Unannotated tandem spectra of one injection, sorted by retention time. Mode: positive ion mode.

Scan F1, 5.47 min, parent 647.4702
89.0590:2 117.0899:2 133.0811:2 137.1047:2 144.0767:1 166.0883:2 171.1158:2 188.1010:2 232.1311:2 233.1777:2 268.2197:1 311.2930:4 333.2029:1 337.1052:36 338.1096:3 351.2094:2 477.3577:1 527.4021:2 644.4371:2 644.4764:4 645.4307:7 647.4704:100

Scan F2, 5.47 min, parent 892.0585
177.1116:1 311.2935:12 312.2972:3 395.3628:2 414.2722:2 505.3413:2 813.8717:1 847.5446:1 887.5187:4 887.6431:4 888.4699:1 888.5217:3 888.5735:2 888.6400:4 889.0735:10 889.4870:2 889.5562:9 889.6472:3 890.0240:2 890.0839:9 890.5524:3 892.0584:100

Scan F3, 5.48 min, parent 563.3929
124.0477:12 133.0828:9 165.0875:18 199.1224:5 207.0970:12 207.1354:97 208.1010:8 208.1381:9 249.1488:13 251.1250:33 252.1259:5 266.1482:21 267.1558:45 298.1383:40 299.1426:8 311.2933:11 395.2391:8 409.2561:11 560.4222:100 561.3705:9 561.4221:31 563.3923:76

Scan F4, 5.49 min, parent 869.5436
117.0849:2 133.0830:3 177.1137:2 188.1025:2 217.1795:4 221.1360:4 265.1774:2 289.1948:2 307.1978:2 311.2983:16 312.2997:2 444.3815:2 461.3255:2 781.4713:2 865.5816:5 866.5851:4 867.0447:4 867.0759:4 867.4660:6 867.5501:6 867.6522:2 869.5428:100

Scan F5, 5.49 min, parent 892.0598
166.0914:3 177.1118:3 191.0632:3 205.2152:3 311.2966:9 339.2316:3 479.3185:4 552.3539:3 570.3837:3 705.4374:3 887.5084:3 887.5585:5 887.6194:4 888.5181:13 888.5659:4 888.6382:10 889.0916:5 889.5256:6 889.5856:18 889.6533:3 890.0675:7 892.0566:100

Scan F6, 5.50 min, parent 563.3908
89.0552:7 124.0466:15 133.0887:7 165.0873:21 177.1099:8 207.0990:23 207.1350:100 208.1394:21 249.1445:14 251.1245:30 266.1523:16 267.1559:38 298.1399:43 299.1452:14 311.2979:8 337.2385:6 395.2414:7 409.2549:8 560.4230:84 561.3788:6 561.4253:26 563.3919:81

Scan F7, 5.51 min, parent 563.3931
124.0465:8 165.0882:15 207.0996:25 207.1343:100 208.1381:10 249.1480:14 251.1264:30 265.2555:11 266.1479:22 267.1552:25 268.1657:5 283.2630:7 298.1387:49 299.1401:9 309.2806:6 337.2335:11 395.2396:6 409.2563:8 560.4219:24 561.3837:6 561.4268:9 563.3882:60

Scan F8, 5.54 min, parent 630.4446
85.0962:15 99.0764:17 101.0946:14 117.0880:100 133.0841:14 149.0604:15 175.1306:29 186.1222:27 215.1426:22 233.1727:37 244.1676:37 273.1920:25 313.2047:15 360.2470:14 389.2510:19 447.2936:20 563.3815:21 621.4167:18 622.4344:16 627.4247:28 628.4161:25 628.9100:16

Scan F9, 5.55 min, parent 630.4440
81.0294:20 99.0774:21 115.0721:20 117.0867:30 157.0997:24 159.1306:18 175.1322:48 186.1210:100 215.1449:94 223.0625:16 233.1689:29 244.1624:41 273.1890:28 302.7033:29 331.2284:25 389.2505:29 429.2807:17 447.2911:32 505.3282:26 563.3659:19 627.4221:34 628.4383:38

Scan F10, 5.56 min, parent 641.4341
108.0792:2 193.1058:2 215.1531:2 233.1790:4 277.1055:2 283.2892:2 312.2283:5 325.1919:2 333.2049:3 333.3028:2 351.2167:3 352.1502:2 369.2367:2 389.2521:3 391.1939:2 522.6597:2 638.4619:5 638.8659:5 638.9688:3 639.3931:4 639.4565:5 641.4351:100

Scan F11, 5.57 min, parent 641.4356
115.0725:4 117.0885:3 181.1305:3 228.8100:3 246.0963:3 273.1943:3 277.1050:2 302.2111:3 325.2049:4 351.7099:3 425.2654:3 467.3702:3 488.3423:3 559.0555:3 618.9537:2 623.5785:3 638.4075:4 638.4760:6 638.9283:3 639.3902:4 639.4382:11 641.4357:100

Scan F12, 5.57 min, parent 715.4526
101.0935:4 117.0875:8 125.8295:5 217.1785:4 227.1952:4 260.1720:4 281.8533:4 311.2912:10 312.2947:5 337.1046:7 386.3330:4 447.2929:4 497.3585:4 633.4586:5 639.8430:4 704.4661:7 711.5200:5 712.5468:10 712.9763:5 713.4811:12 713.5427:9 715.4540:100

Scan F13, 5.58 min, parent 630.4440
99.0776:27 115.0726:26 117.0880:49 157.1009:35 157.1216:17 175.1306:36 185.1119:15 186.1221:100 206.1426:14 214.1340:18 215.1461:86 233.1720:31 313.2022:15 389.2464:25 425.3823:22 439.3589:16 621.4276:15 627.4146:39 627.4485:43 628.4040:22 628.4495:26 630.4464:23

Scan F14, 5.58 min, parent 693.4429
117.0883:6 166.0900:5 239.1547:7 311.2927:23 312.2978:9 325.2088:6 331.1797:6 337.1067:6 367.1220:6 542.2673:5 574.3874:10 641.9112:5 672.4797:5 689.4739:10 690.0611:7 690.4905:25 691.3706:22 691.4344:17 691.4706:18 691.4970:21 691.9369:9 693.4415:100

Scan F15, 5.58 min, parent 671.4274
117.0869:7 133.0818:5 157.1268:7 159.1413:5 175.1312:4 237.1423:4 238.1439:4 277.2172:4 311.2908:24 312.2928:4 347.7044:6 429.0943:4 667.6307:5 667.7825:6 668.1221:8 668.4553:10 668.5042:5 668.9482:7 669.3953:8 669.4424:15 669.4882:7 671.4280:100

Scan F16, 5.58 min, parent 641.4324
115.0769:3 117.0877:4 144.0715:3 149.0595:3 191.0865:2 217.1132:3 236.1601:3 311.2151:3 312.2752:3 325.1978:3 326.1972:2 335.1673:3 337.1052:4 382.1979:3 387.1969:3 637.4384:2 638.4143:3 638.9489:3 639.3765:5 639.4251:8 639.5261:3 641.4340:100

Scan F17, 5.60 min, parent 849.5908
117.0839:3 145.1044:2 157.1178:3 159.1388:3 166.0913:3 176.1378:2 215.1536:2 363.9192:2 368.0901:2 419.3057:2 515.2723:2 523.2802:2 537.3308:2 719.4880:3 720.1128:2 845.5392:4 845.6058:4 846.6091:3 847.5410:5 847.9360:2 848.0070:2 849.5860:100

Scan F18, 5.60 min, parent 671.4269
107.0688:5 117.0889:14 155.0201:5 210.1159:6 262.1399:5 311.2909:14 411.3725:6 417.2666:7 487.3263:5 651.4884:6 662.3690:6 667.5196:5 667.7961:7 668.1317:10 668.4036:7 668.4951:6 668.5266:5 668.7914:5 669.3894:11 669.4362:10 669.4822:10 671.4320:100

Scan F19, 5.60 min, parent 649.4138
117.0884:3 133.0821:2 175.1317:2 176.1323:3 177.1108:2 217.1751:2 233.1748:3 233.2096:2 311.2989:6 337.1046:100 338.1068:17 339.1005:2 348.9685:2 532.2862:2 646.4374:4 646.5410:2 646.9301:2 647.3772:4 647.4420:7 647.5045:3 649.4155:35

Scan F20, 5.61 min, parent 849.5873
117.0863:3 171.1487:2 175.1282:3 207.1344:2 292.1462:2 297.1157:2 319.1934:2 337.1027:2 395.2776:2 535.4029:3 706.7552:2 719.4883:5 720.4903:2 845.5914:2 845.6499:2 846.3099:2 846.5847:2 846.6260:3 847.4771:2 847.5582:6 847.6061:4 849.5928:100

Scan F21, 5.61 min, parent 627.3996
117.0888:6 133.0995:5 156.0958:7 175.1321:8 185.1180:17 214.1356:7 221.1397:6 233.1802:6 262.2021:5 277.2174:5 311.2923:6 387.2382:7 623.0238:5 624.0321:84 624.3376:9 624.4293:5 624.9200:6 625.0393:9 625.2322:6 625.3831:5 625.4543:10 627.3989:100

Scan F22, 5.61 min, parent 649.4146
81.0292:2 108.0813:3 117.0875:3 167.1102:2 175.1359:3 193.1149:3 217.1837:2 233.1707:2 278.9964:3 335.1797:2 337.1032:100 338.1089:14 438.3602:2 646.4064:5 646.4951:2 647.4263:6 649.4080:19

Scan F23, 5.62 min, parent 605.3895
95.0463:3 99.0787:3 101.1079:3 133.0843:5 167.1408:3 303.8273:3 311.2926:13 365.1410:4 393.2261:3 397.3459:4 425.3432:3 427.3552:3 493.2720:3 528.7935:3 551.2923:3 601.4207:3 602.4378:3 602.5053:5 603.3115:11 603.3708:7 603.4008:7 605.3882:100

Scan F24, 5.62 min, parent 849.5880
89.0553:3 159.1375:5 186.1064:3 278.2317:4 283.2360:3 301.2228:5 337.1134:3 383.2555:4 505.3415:8 514.3885:3 531.3694:4 533.3854:4 719.4893:5 720.5101:5 837.4988:4 845.5601:4 845.5974:6 846.6324:7 847.5557:13 847.9158:3 848.0319:4 849.5894:100

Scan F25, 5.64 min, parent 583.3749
95.0440:3 101.0560:7 131.1060:3 161.0897:2 175.1293:2 215.1501:3 245.1741:3 247.1477:3 280.2015:5 311.2951:12 312.2919:3 380.3315:3 487.4450:2 552.9681:3 580.4108:4 580.4663:3 580.5768:3 581.3284:9 581.3513:9 581.4019:9 581.4681:3 583.3755:100

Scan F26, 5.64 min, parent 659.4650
85.0084:26 115.0707:26 117.0906:34 157.1020:32 175.1348:35 186.1216:43 215.1470:62 224.1738:28 233.1693:40 244.1651:35 291.2174:38 293.7016:24 337.1034:30 429.2875:28 438.2818:30 447.3246:24 656.4183:67 656.4684:25 656.5026:32 656.7480:28 657.0792:44 657.4645:100

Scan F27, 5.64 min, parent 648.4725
99.0770:3 101.0931:2 115.0739:2 117.0883:18 118.0915:3 137.1045:6 157.1218:3 175.1325:14 233.1739:6 278.9886:7 291.2178:3 311.2973:2 333.2940:2 337.1049:100 338.1066:13 503.3225:2 609.1993:2 645.4216:4 645.4698:12 645.9359:2 646.4728:4

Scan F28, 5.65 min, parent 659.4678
99.0783:17 117.0872:43 157.1000:31 159.1370:15 175.1315:48 186.1220:56 206.1453:14 215.1450:30 233.1761:16 244.1664:37 247.8247:15 291.2070:14 302.2065:15 389.2556:16 505.3355:20 656.0789:74 656.4141:100 656.7413:62 657.0847:14 657.4575:39 657.4744:47 659.4711:15

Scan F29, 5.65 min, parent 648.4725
87.0418:5 99.0803:3 108.0820:7 117.0904:14 137.1042:7 146.1078:3 157.1206:4 159.1383:2 166.1278:8 175.1312:18 204.1531:9 233.1712:7 275.2125:2 291.2112:4 337.1049:100 338.1061:13 349.2576:2 425.3117:3 645.4046:5 645.4328:6 646.4227:4 646.4597:3

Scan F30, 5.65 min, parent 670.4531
101.0939:4 117.0867:7 157.1237:3 193.0885:3 215.1452:3 233.1794:5 254.1408:3 265.1608:3 337.1070:5 449.3825:3 583.3837:4 599.8144:3 641.7311:3 666.5018:3 666.9578:4 667.3811:6 667.4518:15 667.7974:13 668.1246:15 668.4092:5 668.4647:9 670.4557:100

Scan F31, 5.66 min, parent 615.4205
81.0263:15 87.0396:34 101.0913:18 117.0868:27 124.0784:13 133.0861:17 203.0273:13 227.1240:22 258.1630:22 317.1751:15 335.2290:17 341.1915:14 423.2462:13 428.3611:16 455.3608:12 558.0073:17 595.3972:12 612.4050:23 612.4522:18 613.4576:100 613.5103:13 615.4269:38

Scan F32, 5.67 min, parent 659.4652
81.0265:35 117.0871:100 157.1006:32 175.1283:45 177.1139:20 186.1217:99 215.1430:60 233.1749:40 244.1670:63 247.8320:21 273.1876:52 291.2165:42 302.2087:53 389.2498:28 447.2919:31 505.3337:30 656.0762:67 656.4081:91 656.7454:44 657.0793:27 657.4845:67 659.4581:28

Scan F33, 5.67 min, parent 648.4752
99.0787:4 101.0925:6 108.0837:13 115.0718:19 117.0870:21 137.1032:13 166.1268:5 175.1335:28 177.1091:5 195.1493:6 204.1541:14 233.1736:15 262.1964:12 291.2177:3 337.0270:3 337.1054:100 338.1127:15 349.2612:4 367.2694:5 645.4537:8 645.4911:8 646.4578:4

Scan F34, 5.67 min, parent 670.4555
117.0928:2 183.2139:4 217.1770:2 232.1306:3 273.1825:3 302.2088:4 310.1798:2 337.1082:3 356.2888:2 365.1404:4 499.8744:2 644.6873:3 667.3947:3 667.4518:5 667.5154:5 667.7859:11 667.9681:4 668.1138:6 668.4237:3 668.4706:8 668.5850:2 670.4562:100

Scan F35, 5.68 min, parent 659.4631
81.0268:23 115.0715:15 117.0871:69 157.1009:40 157.1198:22 175.1294:50 186.1230:100 214.1361:16 215.1433:77 233.1756:24 244.1672:48 273.1866:39 291.2126:16 302.2041:26 389.2521:15 447.2939:29 505.3363:23 656.0766:31 656.4160:23 656.7494:24 657.4620:35 659.4570:18

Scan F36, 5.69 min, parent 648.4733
87.0397:7 99.0751:7 108.0824:14 115.0733:7 117.0891:27 118.0924:5 137.1050:10 157.1196:5 166.1268:13 175.1314:30 204.1544:13 224.1716:4 233.1731:20 262.1960:8 291.2108:6 337.1057:100 338.1079:12 339.1168:4 645.4462:7 645.4929:6 646.4476:5 646.4925:4

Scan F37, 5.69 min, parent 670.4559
101.0906:2 133.0824:3 159.1497:4 175.1319:3 233.1732:3 331.2272:2 337.1075:5 338.1065:7 353.3099:5 505.3360:3 612.3877:2 612.7175:2 663.1351:3 667.3895:3 667.4627:11 667.7858:8 667.9830:3 668.1246:5 668.4368:3 668.4947:4 668.7164:2 670.4552:100

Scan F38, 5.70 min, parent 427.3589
95.0776:5 109.0952:6 123.1105:6 135.1144:4 145.0974:5 163.1445:5 167.1057:6 195.1344:4 203.1780:7 205.1943:16 217.1914:9 219.2104:6 223.1731:10 231.2182:5 245.2163:5 261.2623:4 409.3450:5 411.3506:6 413.3789:8 425.2933:6 425.3431:14 427.3606:100

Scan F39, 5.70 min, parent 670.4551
81.0280:2 99.0765:5 133.0853:3 175.1324:3 186.1282:5 217.1783:5 323.2294:2 337.1089:5 353.2969:3 545.3704:3 612.0352:4 644.5916:3 649.4424:3 666.7454:3 667.3734:3 667.4330:5 667.5093:10 667.7952:10 668.1215:9 668.4464:5 668.5198:3 670.4562:100

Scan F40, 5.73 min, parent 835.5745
89.0578:2 117.0895:4 133.0832:3 175.1318:4 199.1664:2 204.1541:3 227.1329:2 227.2015:5 325.2294:2 337.1043:2 371.2415:2 397.3366:9 505.3572:4 593.3320:2 807.5240:2 831.5423:4 832.2977:4 832.5247:3 832.5601:3 833.5074:4 833.5669:12 835.5772:100

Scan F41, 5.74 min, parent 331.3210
85.0963:100 86.1027:9 97.1102:6 98.1022:5 99.0769:4 99.1148:18 105.0342:4 107.0482:4 112.1208:4 113.1291:15 117.0877:43 118.0882:4 127.1424:12 128.1486:4 140.1135:4 141.1610:11 149.0631:4 197.2263:25 258.0432:4 268.2605:3 296.2351:4 313.3001:5

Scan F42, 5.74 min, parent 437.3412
101.0706:1 102.0849:1 137.0909:1 149.0538:1 180.0980:1 183.0609:1 213.0849:1 235.1631:1 239.2366:1 269.2249:1 270.1923:1 303.0959:1 305.2458:1 310.9820:1 367.2660:1 411.3182:1 419.3332:1 421.3549:2 423.3571:1 435.2814:1 435.3853:1 437.3418:100

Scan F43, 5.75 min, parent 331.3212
83.0811:6 85.0970:100 86.1020:5 97.0977:6 99.1137:38 100.1148:3 111.1148:3 113.1294:33 114.1322:3 117.0868:12 125.1312:2 127.1449:24 128.1493:5 135.1014:2 141.1622:24 142.1663:2 155.1769:11 197.2256:17 198.2302:3 255.2681:8

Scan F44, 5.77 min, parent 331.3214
83.0808:4 85.0969:100 86.1009:7 97.0975:6 99.1130:43 100.1173:5 111.1135:6 113.1292:31 114.1317:3 117.0884:10 125.1305:2 127.1457:35 141.1612:25 142.1642:3 155.1771:13 197.2256:24 198.2303:3 255.2677:11 256.2701:2 313.3091:2 331.3184:4

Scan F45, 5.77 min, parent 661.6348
85.0982:6 99.1131:3 113.1308:4 117.0864:5 127.1454:8 141.1622:5 155.1802:6 175.1304:2 195.2048:2 197.2267:17 248.1659:2 255.2696:23 256.2711:8 313.3111:7 331.3211:82 332.3242:17 333.3302:2 353.2996:3 659.4693:100

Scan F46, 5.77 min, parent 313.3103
81.0676:8 85.0968:23 105.0299:17 113.1295:7 117.0874:13 117.9478:6 136.0875:10 141.1736:6 149.0567:100 150.0723:8 165.1219:6 171.9774:5 200.0820:8 203.2127:6 212.1744:6 215.1239:8 227.0720:7 233.1894:7 265.2198:5 299.2404:8 306.8656:6 311.2375:7

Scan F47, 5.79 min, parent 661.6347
117.0859:3 197.2240:6 255.2673:7 331.3212:20 332.3227:5 337.1008:2 353.3025:2 658.4609:3 659.4707:100

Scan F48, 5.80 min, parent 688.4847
81.0278:13 99.0762:6 115.0718:6 117.0873:16 133.0840:6 157.1190:7 175.1327:17 186.1222:16 206.1406:7 215.1447:20 243.1573:6 244.1659:13 273.1893:6 302.2047:5 389.2498:9 447.2907:8 505.3315:7 563.3813:6 621.4178:8 685.4586:6 686.4504:100 686.9533:77

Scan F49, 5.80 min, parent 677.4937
99.0769:22 108.0831:16 115.0733:13 117.0885:79 137.1050:30 157.1194:26 159.1373:12 166.1262:39 175.1319:84 177.1122:10 195.1482:32 204.1522:28 233.1740:78 262.1978:16 291.2160:16 309.2299:14 337.1059:47 338.1023:14 353.3065:10 365.1390:100 366.1445:21 675.4626:14

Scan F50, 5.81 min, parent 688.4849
81.0260:6 99.0769:5 101.0927:5 115.0715:5 117.0873:16 157.1001:8 157.1191:6 175.1307:9 186.1236:15 215.1446:11 244.1654:12 273.1847:8 302.7101:4 331.2300:6 389.2512:6 447.2940:5 505.3311:6 563.3733:4 679.4601:4 685.4684:4 686.4497:100 686.9517:73

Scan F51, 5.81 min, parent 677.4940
99.0761:24 101.0920:11 108.0822:54 115.0708:25 117.0883:46 137.1039:12 144.0737:10 157.1221:10 159.1356:9 166.1229:20 175.1299:62 204.1495:17 233.1749:42 234.1761:14 262.1920:21 291.2137:18 337.1027:40 365.1370:100 366.1383:19 674.9668:8 675.4332:9 675.4899:9

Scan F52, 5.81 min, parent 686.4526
81.0252:4 115.0712:5 117.0878:13 175.1327:10 177.1131:5 185.1166:4 186.1217:22 215.1448:15 233.1724:9 244.1636:6 272.1807:4 273.1883:12 291.2137:4 302.2094:8 331.2265:4 447.2932:6 505.3308:5 563.3810:6 621.4215:3 679.4589:4 684.4742:4 686.4490:100

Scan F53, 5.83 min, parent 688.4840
115.0714:8 117.0863:12 175.1323:10 185.1141:5 186.1237:13 214.1351:5 215.1426:13 233.1736:6 244.1662:16 273.1857:11 302.2073:9 331.2203:4 389.2464:7 447.2969:10 505.3396:6 563.3779:4 679.4520:4 680.4657:4 685.4606:4 686.4504:100 686.7521:4 686.9521:76

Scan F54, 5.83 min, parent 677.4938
87.0398:13 99.0787:11 108.0828:38 115.0721:12 117.0873:46 133.0858:6 137.1041:23 157.1228:11 159.1357:8 166.1263:17 175.1327:41 204.1520:24 233.1739:42 262.2001:8 291.2184:13 337.1079:46 338.1050:7 365.1378:100 366.1422:14 367.1400:7 367.2617:10 675.3945:6

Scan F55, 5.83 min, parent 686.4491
99.0768:7 115.0725:12 117.0883:13 157.1014:10 157.1166:11 175.1316:20 185.1133:12 186.1222:23 214.1397:6 215.1447:12 233.1801:12 244.1628:6 272.1788:8 302.2089:7 331.2038:8 389.2537:19 447.2939:8 505.3264:12 621.4145:9 683.4392:9 684.9484:8 686.4518:100

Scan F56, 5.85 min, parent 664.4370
81.0227:2 87.0385:4 89.0581:3 99.0745:2 101.0936:4 117.0889:5 144.0741:3 157.1023:4 159.1105:2 159.1360:2 175.1296:6 177.1142:3 186.1239:2 217.1773:2 233.1757:6 337.1027:6 353.3102:3 380.2462:2 661.4669:7 662.4530:11 662.5087:3 664.4361:100

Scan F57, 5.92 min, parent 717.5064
81.0284:21 87.0416:17 101.0935:19 117.0877:87 159.1352:30 175.1324:48 186.1239:100 197.1133:22 206.1405:31 215.1438:62 233.1722:34 244.1667:72 273.1840:64 302.2098:32 331.2272:23 389.2478:26 447.2957:47 505.3327:36 563.3807:26 621.4164:25 679.4463:23 715.5276:20

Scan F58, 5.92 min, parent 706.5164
99.0759:23 101.0927:16 108.0853:35 115.0723:36 117.0881:90 133.0851:17 137.1042:29 157.1208:27 159.1359:29 175.1298:100 204.1547:28 233.1742:57 262.1947:19 291.2168:30 337.1152:14 365.1377:17 411.3513:14 425.3077:17 426.3190:13 703.4999:13 703.5258:16 704.5334:13

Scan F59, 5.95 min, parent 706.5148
87.0419:16 99.0760:28 101.0929:33 108.0818:48 115.0707:19 117.0881:90 137.1051:57 146.1091:10 157.1194:48 159.1355:13 166.1267:48 175.1314:100 195.1445:16 204.1549:69 233.1767:79 262.1989:25 291.2173:43 320.2331:16 407.3039:10 417.3208:11 425.3123:14 703.5277:17

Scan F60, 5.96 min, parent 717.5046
81.0267:32 99.0779:27 115.0725:24 117.0885:50 157.1023:27 157.1214:25 175.1330:44 185.1144:25 186.1216:88 215.1437:100 233.1753:26 244.1667:69 273.1868:56 302.2078:44 302.7086:21 389.2526:34 447.2919:37 505.3355:26 563.3787:46 621.4208:22 714.4864:25 715.5318:27

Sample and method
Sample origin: Homo sapiens
MS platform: maXis
Study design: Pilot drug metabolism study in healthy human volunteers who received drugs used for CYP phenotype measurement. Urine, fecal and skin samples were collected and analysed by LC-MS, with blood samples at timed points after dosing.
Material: skin
Clinical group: healthy
Dataset: DrugMetabolism
